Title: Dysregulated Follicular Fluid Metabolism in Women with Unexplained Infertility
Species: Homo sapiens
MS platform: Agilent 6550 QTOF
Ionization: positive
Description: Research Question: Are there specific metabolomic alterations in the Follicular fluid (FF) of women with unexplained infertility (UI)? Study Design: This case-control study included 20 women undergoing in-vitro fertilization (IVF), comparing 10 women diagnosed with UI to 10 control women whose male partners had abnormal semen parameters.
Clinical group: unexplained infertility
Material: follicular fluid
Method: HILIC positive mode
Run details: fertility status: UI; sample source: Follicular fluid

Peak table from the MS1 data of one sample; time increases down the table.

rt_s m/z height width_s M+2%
313 635.397 3.9e3 44 -
313 735.444 3.8e3 37 -
313 619.387 3.7e3 37 -
313 489.312 3.5e3 57 -
313 603.360 3.5e3 26 -
313 454.283 3.3e3 35 -
313 609.401 3.2e3 33 -
313 679.437 3.2e3 33 -
313 662.429 3.1e3 29 -
313 681.435 3.1e3 37 -
313 459.300 3.0e3 57 -
313 546.339 2.9e3 21 -
313 733.464 2.8e3 29 -
313 533.338 2.7e3 49 -
313 369.235 2.6e3 43 -
313 363.095 2.5e3 70 -
313 688.407 2.4e3 37 -
316 522.339 9.8e3 31 -
316 467.296 9.6e3 49 -
316 593.374 9.6e3 33 -
316 579.358 9.2e3 35 -
316 449.285 9.0e3 38 -
316 364.196 8.7e3 26 -
316 538.334 8.4e3 48 -
316 595.388 8.1e3 33 -
316 510.336 7.5e3 21 -
316 591.362 7.3e3 37 -
316 636.414 7.2e3 26 -
316 611.386 7.1e3 44 -
316 214.201 6.9e3 35 -
316 622.392 6.8e3 26 -
316 666.426 6.7e3 44 -
316 214.848 6.6e3 26 -
316 441.274 6.5e3 61 -
316 650.388 6.4e3 26 -
316 707.450 6.3e3 26 -
316 425.282 6.3e3 26 -
316 565.377 6.3e3 26 -
316 491.297 6.2e3 44 -
316 422.215 6.0e3 34 -
316 332.238 5.4e3 18 -
316 509.318 5.4e3 48 -
316 451.300 5.3e3 29 -
316 695.449 5.3e3 31 -
316 470.345 5.1e3 21 -
316 563.362 5.0e3 21 -
316 662.388 4.9e3 29 -
316 537.314 4.8e3 17 -
316 650.426 4.8e3 29 -
316 567.356 4.6e3 46 -
316 638.420 4.5e3 17 -
316 778.485 4.5e3 29 -
316 548.352 4.4e3 53 -
316 705.431 4.2e3 33 -
316 468.310 4.1e3 18 -
316 737.465 4.1e3 44 -
316 537.348 4.0e3 44 -
316 489.280 4.0e3 37 -
316 723.455 3.9e3 41 -
316 682.427 3.8e3 44 -
316 691.453 3.7e3 29 -
316 721.464 3.7e3 29 -
316 532.324 3.7e3 37 -
316 299.192 3.6e3 26 -
316 733.419 3.6e3 26 -
316 766.491 3.6e3 29 -
316 754.489 3.5e3 21 -
316 506.341 3.4e3 33 -
316 790.484 3.4e3 29 -
316 637.404 3.3e3 44 -
316 694.428 3.3e3 44 -
316 354.253 3.3e3 41 -
316 369.304 3.2e3 26 -
316 356.273 3.2e3 44 -
316 494.311 3.1e3 26 -
316 270.189 3.1e3 90 -
316 492.313 3.1e3 26 -
316 397.298 2.9e3 41 -
316 432.273 2.9e3 46 -
316 346.227 2.9e3 23 -
316 398.757 2.9e3 39 -
316 504.322 2.8e3 49 -
316 461.293 2.8e3 38 -
316 490.306 2.8e3 26 -
316 415.275 2.6e3 49 -
316 404.123 2.6e3 52 -
316 851.543 2.6e3 21 -
316 749.459 2.5e3 26 -
316 282.187 2.5e3 30 -
316 423.268 2.4e3 26 -
316 452.296 2.2e3 21 -
316 473.314 2.2e3 51 -
321 597.371 9.6e3 35 -
321 370.412 9.5e3 26 -
321 146.163 8.0e3 26 -
321 725.464 6.9e3 26 -
321 652.411 6.7e3 29 -
321 285.237 6.6e3 26 -
321 207.183 6.3e3 99 -
321 612.411 6.0e3 21 -
321 484.303 5.7e3 26 -
321 539.353 5.7e3 26 -
321 553.362 5.6e3 56 -
321 709.466 5.5e3 30 -
321 711.452 5.3e3 26 -
321 610.398 5.3e3 26 -
321 499.340 5.3e3 37 -
321 626.427 5.2e3 17 -
321 683.450 5.0e3 30 -
321 437.283 4.9e3 31 -
321 385.299 4.8e3 26 -
321 242.195 4.5e3 64 -
321 697.467 4.5e3 17 -
321 355.237 4.3e3 64 -
321 768.503 4.2e3 26 -
321 354.232 3.9e3 31 -
321 399.315 3.9e3 29 -
321 780.504 3.8e3 26 -
321 796.505 3.8e3 26 -
321 169.142 3.6e3 38 -
321 299.214 3.5e3 44 -
321 739.472 3.4e3 33 -
321 389.751 3.4e3 35 -
321 318.712 3.2e3 30 -
321 782.503 3.2e3 17 -
321 384.757 3.1e3 22 -
321 475.303 3.1e3 26 -
321 417.270 3.0e3 38 -
321 327.718 3.0e3 30 -
321 348.230 2.9e3 30 -
321 390.757 2.9e3 35 -
321 360.232 2.8e3 26 -
321 368.237 2.8e3 26 -
321 455.796 2.7e3 22 -
321 418.274 2.7e3 31 -
321 188.185 2.7e3 21 -
321 347.227 2.6e3 41 -
321 433.207 2.6e3 26 -
321 445.287 2.6e3 61 -
321 396.758 2.6e3 23 -
321 460.300 2.3e3 31 -
321 447.282 2.3e3 34 -
321 297.193 2.3e3 31 -
321 382.753 2.2e3 30 -
325 113.106 1.0e4 49 -
325 126.126 9.4e3 30 -
325 185.137 7.7e3 31 -
325 129.137 6.9e3 26 -
325 174.894 4.8e3 42 -
325 308.162 3.9e3 39 -
325 307.165 3.2e3 105 -
325 356.233 3.0e3 43 -
325 320.711 3.0e3 26 -
325 209.174 3.0e3 74 -
325 213.168 2.8e3 32 -
325 446.789 2.8e3 26 -
325 433.278 2.8e3 26 -
325 419.227 2.7e3 41 -
325 476.307 2.4e3 42 -
330 173.079 9.8e3 14 -
330 364.186 9.5e3 28 -
330 265.119 8.3e3 31 -
330 423.223 5.5e3 30 -
330 421.207 5.3e3 53 -
330 142.086 4.9e3 21 -
330 128.117 3.5e3 31 -
330 407.191 3.4e3 39 -
330 566.713 3.1e3 18 -
330 333.179 2.8e3 157 -
330 197.136 2.6e3 45 -
330 397.209 2.6e3 28 -
330 337.215 2.0e3 28 -
330 295.165 2.0e3 28 -
334 114.090 9.5e3 21 -
334 137.044 8.6e3 18 -
334 352.186 8.1e3 31 -
334 283.128 7.5e3 22 -
334 430.782 6.2e3 26 -
334 212.092 5.6e3 28 -
334 224.129 5.6e3 37 -
334 240.124 5.5e3 22 -
334 368.181 5.1e3 26 -
334 563.497 4.8e3 17 -
334 171.149 4.7e3 17 -
334 354.167 4.1e3 20 -
334 380.185 4.0e3 28 -
334 311.161 3.7e3 28 -
334 289.119 3.4e3 28 -
334 150.110 3.0e3 23 -
334 175.088 3.0e3 23 -
334 550.739 2.8e3 20 -
334 116.106 2.7e3 23 -
334 115.122 2.4e3 32 -
334 295.130 2.4e3 23 -
334 277.118 2.3e3 36 -
334 112.075 2.3e3 28 -
334 376.186 1.6e3 27 -
339 171.111 5.1e3 20 -
339 204.066 4.8e3 28 -
339 275.103 4.5e3 32 -
339 293.149 4.3e3 113 -
339 159.045 4.3e3 32 -
339 294.851 4.2e3 25 -
339 102.090 3.7e3 23 -
339 291.134 3.4e3 105 -
339 153.064 3.3e3 23 -
339 537.530 3.3e3 28 -
339 250.985 3.2e3 23 -
339 218.083 2.7e3 23 -
339 112.049 2.6e3 23 -
339 100.076 2.6e3 32 -
339 670.696 2.4e3 16 -
339 648.712 2.1e3 20 -
342 178.084 7.9e3 20 -
342 144.980 6.6e3 23 -
342 261.178 6.0e3 15 -
342 414.808 5.8e3 23 -
342 663.450 3.3e3 23 -
342 534.765 2.2e3 20 -
342 152.070 1.8e3 23 -
342 434.785 1.6e3 20 -
342 482.401 1.3e3 20 -
347 419.273 3.7e3 49 -
347 102.053 3.7e3 20 -
347 103.954 3.4e3 20 -
347 274.162 3.0e3 15 -
347 293.240 2.5e3 41 -
347 436.785 2.1e3 20 -
347 192.136 1.7e3 20 -
347 632.738 1.6e3 15 -
347 570.452 1.4e3 20 -
350 332.160 6.1e3 53 -
350 346.176 3.2e3 44 -
350 490.282 2.3e3 15 -
353 360.198 8.0e3 10 -
357 249.074 5.4e3 18 -
357 358.108 5.4e3 17 -
361 210.048 9.3e3 18 -
361 294.936 5.5e3 23 -
367 974.805 9.9e3 23 -
376 594.831 5.7e3 28 -
376 662.818 4.8e3 28 -
380 254.897 9.3e3 22 -
380 322.883 8.4e3 32 -
380 526.844 6.3e3 18 -
380 458.857 5.5e3 28 -
380 390.870 4.8e3 18 -
380 300.902 3.4e3 28 -
385 606.400 9.9e3 19 -
385 748.477 9.9e3 19 -
385 354.256 9.4e3 30 -
385 255.225 9.1e3 24 -
385 397.296 9.0e3 24 -
385 683.453 9.0e3 18 -
385 492.322 8.8e3 19 -
385 440.338 8.7e3 19 -
385 314.263 7.7e3 18 -
385 720.479 6.4e3 13 -
385 467.300 5.8e3 13 -
385 551.361 5.7e3 13 -
385 483.381 5.5e3 13 -
385 510.339 5.4e3 21 -
385 791.518 5.4e3 13 -
385 534.338 5.3e3 30 -
385 480.322 5.3e3 13 -
385 298.266 5.3e3 22 -
385 583.391 4.9e3 18 -
385 425.292 4.9e3 21 -
385 577.377 4.8e3 19 -
385 649.434 4.7e3 13 -
385 212.183 4.6e3 19 -
385 374.854 4.6e3 18 -
385 412.344 4.6e3 19 -
385 522.334 4.4e3 19 -
385 539.365 4.4e3 19 -
385 622.400 3.6e3 13 -
385 593.372 3.4e3 19 -
385 665.439 3.2e3 13 -
385 526.422 3.1e3 13 -
385 341.309 3.0e3 22 -
385 679.451 2.9e3 13 -
385 138.053 2.7e3 22 -
385 340.277 2.6e3 13 -
389 193.116 1.0e4 28 -
389 384.262 1.0e4 24 -
389 284.885 8.7e3 41 -
389 157.143 8.0e3 30 -
389 190.200 6.9e3 18 -
389 640.412 6.6e3 18 -
389 200.185 6.2e3 18 -
389 448.808 5.7e3 20 -
389 271.221 5.5e3 24 -
389 306.867 5.4e3 31 -
389 288.857 4.9e3 42 -
389 581.377 4.4e3 21 -
389 342.257 3.4e3 30 -
394 490.263 9.0e3 22 -
394 270.189 8.5e3 22 -
394 169.142 7.7e3 39 -
394 313.231 6.8e3 22 -
394 394.245 6.7e3 31 -
394 426.824 6.0e3 29 -
394 285.236 4.7e3 20 -
394 382.249 4.6e3 34 -
394 325.230 4.4e3 24 -
394 368.271 3.8e3 21 -
394 568.765 3.6e3 15 -
394 666.740 3.5e3 22 -
396 478.230 9.7e3 18 -
396 406.243 9.6e3 35 -
396 242.195 9.3e3 22 -
396 588.308 8.9e3 19 -
396 435.230 8.8e3 22 -
396 446.237 8.5e3 22 -
396 417.210 8.5e3 15 -
396 533.304 8.2e3 18 -
396 478.268 8.0e3 17 -
396 402.163 7.9e3 26 -
396 531.288 7.6e3 24 -
396 240.179 7.3e3 35 -
396 128.117 6.4e3 34 -
396 324.157 6.3e3 22 -
396 256.174 6.1e3 26 -
396 299.216 6.1e3 22 -
396 268.172 5.9e3 20 -
396 142.132 5.2e3 22 -
396 420.261 5.1e3 17 -
396 254.195 4.9e3 24 -
396 213.169 4.8e3 24 -
396 367.203 4.6e3 22 -
396 576.344 4.5e3 13 -
396 481.309 4.4e3 13 -
396 489.279 4.2e3 24 -
396 243.161 4.2e3 19 -
396 408.259 4.0e3 28 -
396 156.147 4.0e3 13 -
396 690.388 3.9e3 37 -
396 380.253 3.8e3 13 -
396 540.346 3.6e3 13 -
396 574.330 3.6e3 24 -
396 356.271 3.6e3 15 -
396 786.698 3.3e3 26 -
400 548.316 9.3e3 41 -
400 465.281 9.0e3 22 -
400 647.346 8.8e3 19 -
400 409.242 8.7e3 22 -
400 550.330 8.3e3 30 -
400 481.276 8.1e3 17 -
400 521.272 8.0e3 22 -
400 536.315 7.7e3 17 -
400 317.111 7.5e3 22 -
400 521.304 7.0e3 17 -
400 450.266 6.9e3 17 -
400 633.368 6.7e3 17 -
400 619.352 6.7e3 31 -
400 309.095 6.6e3 13 -
400 479.296 6.6e3 44 -
400 661.363 6.4e3 13 -
400 597.366 6.0e3 27 -
400 606.323 5.9e3 17 -
400 549.305 5.7e3 17 -
400 367.233 5.6e3 17 -
400 546.783 4.7e3 29 -
400 331.126 4.6e3 27 -
400 704.403 4.4e3 13 -
400 146.080 3.9e3 17 -
404 538.324 9.8e3 13 -
404 722.417 8.8e3 14 -
404 539.313 8.7e3 17 -
404 565.305 8.6e3 17 -
404 708.403 8.5e3 14 -
404 679.378 8.5e3 14 -
404 623.377 8.4e3 17 -
404 649.366 8.3e3 17 -
404 621.367 8.2e3 17 -
404 665.360 8.1e3 14 -
404 426.267 8.0e3 17 -
404 635.350 7.4e3 13 -
404 238.108 7.4e3 22 -
404 480.281 7.3e3 13 -
404 553.300 7.2e3 17 -
404 524.801 7.1e3 56 -
404 551.282 7.1e3 17 -
404 680.402 7.1e3 17 -
404 552.347 7.0e3 17 -
404 437.245 6.9e3 20 -
404 286.129 6.9e3 17 -
404 610.355 6.8e3 17 -
404 247.108 6.8e3 17 -
404 607.353 6.6e3 17 -
404 694.418 6.6e3 14 -
404 366.206 6.4e3 26 -
404 552.313 6.4e3 17 -
404 665.393 6.3e3 17 -
404 276.085 6.2e3 26 -
404 551.319 5.6e3 17 -
404 256.134 5.6e3 17 -
404 347.121 5.3e3 30 -
404 624.337 5.1e3 14 -
404 663.376 5.0e3 17 -
